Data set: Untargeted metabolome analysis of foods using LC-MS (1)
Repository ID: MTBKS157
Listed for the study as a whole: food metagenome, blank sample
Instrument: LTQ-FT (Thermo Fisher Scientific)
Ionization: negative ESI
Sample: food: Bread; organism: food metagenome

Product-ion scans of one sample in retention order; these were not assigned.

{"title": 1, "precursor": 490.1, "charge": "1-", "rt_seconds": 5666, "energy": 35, "mass_to_charge": [452.4,454.2], "RelativeIntensity": [3,100]}

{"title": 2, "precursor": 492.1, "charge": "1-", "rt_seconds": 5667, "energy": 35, "mass_to_charge": [267.3,281.3,447.4,454.2,455.4,456.2], "RelativeIntensity": [7,5,2,42,17,100]}

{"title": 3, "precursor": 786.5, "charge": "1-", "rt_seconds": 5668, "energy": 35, "mass_to_charge": [279.4,281.4,283.3,284.4,415.2,417.5,418.8,419.4,420.3,437.3,699.5,700.4], "RelativeIntensity": [3,2,6,2,4,3,3,11,4,4,100,35]}

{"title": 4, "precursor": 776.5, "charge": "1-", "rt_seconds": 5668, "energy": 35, "mass_to_charge": [688.5,716.5], "RelativeIntensity": [5,100]}

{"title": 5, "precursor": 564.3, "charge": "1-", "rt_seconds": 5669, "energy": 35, "mass_to_charge": [504.4], "RelativeIntensity": [100]}

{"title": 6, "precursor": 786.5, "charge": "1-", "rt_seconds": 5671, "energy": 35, "mass_to_charge": [279.3,281.4,283.3,415.4,417.3,419.4,420.3,437.2,699.5,700.4], "RelativeIntensity": [2,2,6,3,4,15,4,4,100,42]}

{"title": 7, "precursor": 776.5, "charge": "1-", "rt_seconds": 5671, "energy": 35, "mass_to_charge": [688.5,716.4], "RelativeIntensity": [5,100]}

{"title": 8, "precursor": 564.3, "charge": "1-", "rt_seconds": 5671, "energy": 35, "mass_to_charge": [504.3], "RelativeIntensity": [100]}

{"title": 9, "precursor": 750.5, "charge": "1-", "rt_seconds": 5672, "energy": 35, "mass_to_charge": [690.6,691.4,701.8], "RelativeIntensity": [12,100,4]}

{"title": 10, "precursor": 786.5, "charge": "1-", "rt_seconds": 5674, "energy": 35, "mass_to_charge": [279.3,281.4,283.4,415.3,417.3,418.3,419.3,420.4,437.3,699.5,700.4], "RelativeIntensity": [3,3,9,4,6,3,17,6,5,100,62]}

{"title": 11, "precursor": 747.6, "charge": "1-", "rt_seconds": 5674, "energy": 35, "mass_to_charge": [687.6], "RelativeIntensity": [100]}

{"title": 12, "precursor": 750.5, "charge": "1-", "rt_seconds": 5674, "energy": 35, "mass_to_charge": [690.5,691.5,701.7], "RelativeIntensity": [23,100,4]}

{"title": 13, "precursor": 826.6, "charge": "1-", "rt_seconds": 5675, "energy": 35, "mass_to_charge": [303.3,740.5,766.4,767.5], "RelativeIntensity": [2,2,100,77]}

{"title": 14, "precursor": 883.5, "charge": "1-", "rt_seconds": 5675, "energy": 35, "mass_to_charge": [257.3,259.1,281.3,283.3,284.6,297.1,301.2,303.3,315.1,417.3,419.3,437.2,439.4,553.5,571.3,579.4,581.5,597.4,599.5,601.2,700.8,866.0], "RelativeIntensity": [5,4,46,63,3,17,5,21,5,43,46,10,11,5,3,100,63,24,50,14,3,3]}

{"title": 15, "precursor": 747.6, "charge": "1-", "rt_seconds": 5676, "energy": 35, "mass_to_charge": [687.6], "RelativeIntensity": [100]}

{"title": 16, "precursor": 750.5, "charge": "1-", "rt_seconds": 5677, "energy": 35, "mass_to_charge": [690.6,691.6,701.5], "RelativeIntensity": [43,100,2]}

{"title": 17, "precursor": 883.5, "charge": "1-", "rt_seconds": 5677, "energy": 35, "mass_to_charge": [255.4,259.1,281.3,283.3,297.1,301.2,303.3,315.3,391.3,417.2,419.3,435.4,525.5,579.3,580.7,581.4,597.3,598.1,599.4,601.4,621.6,627.1], "RelativeIntensity": [6,6,79,100,60,14,39,14,4,61,61,8,4,94,17,98,24,6,43,29,4,7]}

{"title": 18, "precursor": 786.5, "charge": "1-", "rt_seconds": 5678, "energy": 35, "mass_to_charge": [279.2,280.5,282.7,283.6,284.4,415.3,416.2,417.5,418.3,419.2,420.4,421.4,437.3,438.3,458.3,699.9,700.6,701.5,728.5], "RelativeIntensity": [3,3,4,5,2,3,4,4,4,13,12,7,3,5,4,37,99,100,8]}

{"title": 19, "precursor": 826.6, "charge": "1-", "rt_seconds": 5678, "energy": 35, "mass_to_charge": [739.6,740.5,766.5,767.5], "RelativeIntensity": [2,2,58,100]}

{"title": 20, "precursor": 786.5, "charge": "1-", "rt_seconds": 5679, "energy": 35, "mass_to_charge": [279.4,281.2,283.3,415.3,417.2,419.4,437.3,699.4], "RelativeIntensity": [2,2,6,6,4,14,4,100]}

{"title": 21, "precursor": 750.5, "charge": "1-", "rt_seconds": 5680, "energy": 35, "mass_to_charge": [689.7,690.5], "RelativeIntensity": [23,100]}

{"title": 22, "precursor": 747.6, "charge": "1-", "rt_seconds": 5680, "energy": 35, "mass_to_charge": [687.6], "RelativeIntensity": [100]}

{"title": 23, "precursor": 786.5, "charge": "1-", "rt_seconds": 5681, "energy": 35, "mass_to_charge": [283.3,284.4,415.2,416.4,417.3,418.2,419.3,420.3,421.4,437.2,458.2,699.7,700.5,701.5,728.4], "RelativeIntensity": [5,4,2,3,2,2,12,13,2,3,3,24,100,38,2]}

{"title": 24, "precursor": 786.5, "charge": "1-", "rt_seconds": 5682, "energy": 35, "mass_to_charge": [279.3,281.3,283.3,415.3,417.3,419.4,437.3,699.4], "RelativeIntensity": [2,2,7,4,5,14,4,100]}

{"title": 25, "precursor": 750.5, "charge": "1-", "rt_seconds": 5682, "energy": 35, "mass_to_charge": [690.4], "RelativeIntensity": [100]}

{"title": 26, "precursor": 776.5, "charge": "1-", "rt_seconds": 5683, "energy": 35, "mass_to_charge": [255.3,677.3,716.7,717.5], "RelativeIntensity": [4,7,36,100]}

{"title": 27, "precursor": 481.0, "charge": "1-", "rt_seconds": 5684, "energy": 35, "mass_to_charge": [153.9,169.0,170.1,219.0,230.9,251.1,252.3,255.4,269.1,281.0,325.4,331.1,365.6,434.1,436.6,437.2,442.5,444.7,462.3,463.3], "RelativeIntensity": [2,47,3,19,5,4,5,8,3,100,3,62,2,3,7,8,3,4,6,5]}

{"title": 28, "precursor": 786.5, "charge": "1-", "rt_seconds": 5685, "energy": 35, "mass_to_charge": [279.4,281.4,283.4,415.2,417.2,419.3,437.3,699.4], "RelativeIntensity": [3,2,6,4,4,15,4,100]}

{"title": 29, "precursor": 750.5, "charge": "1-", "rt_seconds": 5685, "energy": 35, "mass_to_charge": [689.7,690.5], "RelativeIntensity": [31,100]}

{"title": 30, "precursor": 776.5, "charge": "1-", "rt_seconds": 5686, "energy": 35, "mass_to_charge": [577.1,677.2,716.7,717.5], "RelativeIntensity": [3,6,27,100]}

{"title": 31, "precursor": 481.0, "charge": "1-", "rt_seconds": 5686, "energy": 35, "mass_to_charge": [169.0,204.3,219.0,224.1,231.0,252.4,253.4,255.2,256.0,269.1,281.0,282.1,331.0,331.9,403.6,406.0,435.4,436.6,437.6,439.2,445.4,462.7], "RelativeIntensity": [47,2,26,3,4,4,3,14,4,3,100,4,91,3,3,3,4,3,5,4,3,9]}

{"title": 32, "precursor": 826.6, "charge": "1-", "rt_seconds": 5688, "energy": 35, "mass_to_charge": [766.5], "RelativeIntensity": [100]}

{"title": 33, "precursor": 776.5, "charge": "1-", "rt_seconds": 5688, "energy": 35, "mass_to_charge": [677.0,677.6,716.5,717.5], "RelativeIntensity": [3,3,25,100]}

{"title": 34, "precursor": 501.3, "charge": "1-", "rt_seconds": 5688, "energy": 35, "mass_to_charge": [356.3,401.2,429.6,481.0,483.2], "RelativeIntensity": [3,100,2,4,4]}

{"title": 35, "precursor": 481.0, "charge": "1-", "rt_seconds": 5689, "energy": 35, "mass_to_charge": [169.0,218.9,225.0,231.1,253.3,255.3,256.3,281.1,331.0,332.0,336.5,407.2,435.2,436.6,437.2,444.9,463.5,481.1], "RelativeIntensity": [60,27,3,2,6,12,2,99,100,2,2,3,9,2,6,4,19,2]}

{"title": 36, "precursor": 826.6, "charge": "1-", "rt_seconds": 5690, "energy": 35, "mass_to_charge": [766.4], "RelativeIntensity": [100]}

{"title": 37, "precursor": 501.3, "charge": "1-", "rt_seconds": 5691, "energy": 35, "mass_to_charge": [291.4,389.3,401.1,447.3,459.4,482.5,483.1], "RelativeIntensity": [2,3,100,3,3,3,3]}

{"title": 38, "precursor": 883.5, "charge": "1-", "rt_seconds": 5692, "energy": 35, "mass_to_charge": [255.4,281.1,283.4,297.2,301.2,303.5,391.4,417.3,419.2,437.4,439.3,579.3,581.3,597.5,599.5,601.4,617.3,796.2,822.5,829.9,847.6,865.2], "RelativeIntensity": [5,39,71,24,11,18,4,48,84,8,12,100,97,37,58,23,10,4,9,4,7,10]}

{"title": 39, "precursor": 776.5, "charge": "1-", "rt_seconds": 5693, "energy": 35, "mass_to_charge": [688.5,716.4], "RelativeIntensity": [3,100]}

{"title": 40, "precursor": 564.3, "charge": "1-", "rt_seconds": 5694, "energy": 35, "mass_to_charge": [504.3], "RelativeIntensity": [100]}

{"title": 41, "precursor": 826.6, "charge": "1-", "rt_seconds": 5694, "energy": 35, "mass_to_charge": [739.5,766.4], "RelativeIntensity": [2,100]}

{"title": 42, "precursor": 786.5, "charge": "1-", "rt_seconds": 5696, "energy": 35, "mass_to_charge": [279.3,281.3,283.3,284.4,415.3,417.4,418.5,419.3,420.4,437.4,699.5,700.4], "RelativeIntensity": [3,2,8,2,5,4,3,15,5,4,100,62]}

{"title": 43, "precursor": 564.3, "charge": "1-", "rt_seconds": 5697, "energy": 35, "mass_to_charge": [504.3], "RelativeIntensity": [100]}

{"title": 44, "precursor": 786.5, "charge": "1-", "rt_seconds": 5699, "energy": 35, "mass_to_charge": [279.3,281.4,283.4,284.4,415.3,417.3,419.3,420.3,437.3,438.4,699.5,700.4], "RelativeIntensity": [3,2,8,3,4,5,17,5,4,2,100,69]}

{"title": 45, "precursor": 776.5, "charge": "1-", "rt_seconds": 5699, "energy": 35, "mass_to_charge": [688.5,716.4], "RelativeIntensity": [4,100]}

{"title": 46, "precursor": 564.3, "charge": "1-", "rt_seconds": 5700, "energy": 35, "mass_to_charge": [504.3], "RelativeIntensity": [100]}

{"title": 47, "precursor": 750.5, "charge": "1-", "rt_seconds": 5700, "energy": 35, "mass_to_charge": [690.7,691.5,701.7], "RelativeIntensity": [20,100,2]}

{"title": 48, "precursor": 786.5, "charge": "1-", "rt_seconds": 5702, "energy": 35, "mass_to_charge": [279.4,281.4,283.4,415.3,417.3,419.3,420.4,437.3,456.2,699.5,700.5], "RelativeIntensity": [2,2,6,4,5,16,4,4,4,100,37]}

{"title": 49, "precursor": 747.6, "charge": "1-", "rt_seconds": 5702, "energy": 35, "mass_to_charge": [687.6,688.3], "RelativeIntensity": [100,3]}

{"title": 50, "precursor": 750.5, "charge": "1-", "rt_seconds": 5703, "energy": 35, "mass_to_charge": [690.5,691.5,701.7], "RelativeIntensity": [50,100,3]}

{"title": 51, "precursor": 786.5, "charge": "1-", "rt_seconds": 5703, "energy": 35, "mass_to_charge": [281.3,283.4,284.2,415.3,416.2,417.2,418.5,419.3,420.3,438.3,456.2,458.3,699.5,700.4,701.4], "RelativeIntensity": [2,4,4,3,3,3,3,7,10,2,3,4,10,100,43]}

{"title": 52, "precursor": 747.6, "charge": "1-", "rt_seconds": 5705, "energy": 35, "mass_to_charge": [687.7], "RelativeIntensity": [100]}

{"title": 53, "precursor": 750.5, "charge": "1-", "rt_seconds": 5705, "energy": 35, "mass_to_charge": [690.5,691.5,701.4,736.7], "RelativeIntensity": [35,100,3,2]}

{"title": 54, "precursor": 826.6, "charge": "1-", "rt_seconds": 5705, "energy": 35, "mass_to_charge": [281.3,323.2,739.7,766.5,767.4], "RelativeIntensity": [2,2,3,78,100]}

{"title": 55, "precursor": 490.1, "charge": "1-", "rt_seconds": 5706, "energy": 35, "mass_to_charge": [452.3,454.2,455.2], "RelativeIntensity": [3,100,2]}

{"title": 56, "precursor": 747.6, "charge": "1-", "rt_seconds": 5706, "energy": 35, "mass_to_charge": [661.5,687.7,688.6,712.4], "RelativeIntensity": [4,8,100,2]}

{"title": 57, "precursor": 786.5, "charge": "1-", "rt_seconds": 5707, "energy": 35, "mass_to_charge": [279.2,281.4,283.4,415.3,417.3,419.3,437.4,454.3,456.3,699.4], "RelativeIntensity": [2,2,8,4,5,16,5,2,4,100]}

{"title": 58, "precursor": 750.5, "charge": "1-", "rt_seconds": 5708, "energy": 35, "mass_to_charge": [690.4], "RelativeIntensity": [100]}

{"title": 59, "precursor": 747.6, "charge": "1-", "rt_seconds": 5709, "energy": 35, "mass_to_charge": [687.6], "RelativeIntensity": [100]}

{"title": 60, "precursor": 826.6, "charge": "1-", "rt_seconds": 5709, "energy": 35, "mass_to_charge": [281.2,739.4,766.4,767.5,791.4], "RelativeIntensity": [3,3,77,100,2]}

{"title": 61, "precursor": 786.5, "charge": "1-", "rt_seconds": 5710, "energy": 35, "mass_to_charge": [279.4,281.3,283.3,415.3,417.3,419.3,437.4,455.3,456.3,699.4], "RelativeIntensity": [2,3,8,4,6,16,4,3,4,100]}

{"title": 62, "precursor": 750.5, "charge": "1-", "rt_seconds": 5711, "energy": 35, "mass_to_charge": [689.8,690.5], "RelativeIntensity": [30,100]}

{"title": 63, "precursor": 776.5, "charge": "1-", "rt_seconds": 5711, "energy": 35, "mass_to_charge": [673.7,677.1,716.7,717.5], "RelativeIntensity": [2,4,20,100]}
